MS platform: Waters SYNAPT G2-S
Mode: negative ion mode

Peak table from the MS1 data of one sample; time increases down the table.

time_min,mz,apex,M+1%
13.82,197.903,1.9e2,-
13.82,413.827,1.9e2,-
13.90,492.797,9.6e2,16
13.90,240.901,8.6e2,-
13.90,117.935,6.2e2,-
13.90,582.764,4.8e2,-
13.90,428.788,4.1e2,-
13.90,190.872,3.3e2,-
13.90,205.932,2.9e2,-
13.90,537.758,2.7e2,-
13.90,264.872,2.0e2,-
13.90,229.912,1.9e2,-
13.96,167.918,1.0e3,-
13.96,206.971,5.2e2,-
13.96,148.899,3.8e2,-
13.96,478.764,3.7e2,-
13.96,563.716,2.3e2,-
13.96,692.777,2.2e2,-
13.96,673.730,1.9e2,-
14.03,297.898,7.3e2,-
14.03,237.906,7.1e2,-
14.03,391.839,3.5e2,-
14.03,346.835,3.4e2,-
14.03,565.795,2.7e2,-
14.03,273.887,2.1e2,-
14.03,642.727,1.1e2,-
14.09,353.848,3.4e2,-
14.09,193.917,3.1e2,-
14.09,227.884,2.9e2,-
14.09,357.824,2.4e2,-
14.09,437.846,1.5e2,-
14.09,646.709,1.5e2,-
14.09,501.853,1.4e2,-
14.17,330.873,2.5e2,-
14.17,506.762,2.5e2,-
14.17,497.811,1.5e2,-
14.23,390.889,1.8e2,-
14.23,495.836,1.7e2,-
14.28,433.866,3.3e2,-
14.28,205.934,2.2e2,-
14.28,476.830,1.8e2,-
14.28,387.824,1.8e2,-
14.28,131.897,9.1e1,-
14.36,180.911,3.1e2,-
14.36,643.837,7.9e1,-
14.50,644.734,2.1e2,-
14.50,412.972,1.8e2,-
14.50,213.004,1.0e2,-
14.55,423.809,1.6e2,-
14.63,237.923,2.2e2,-
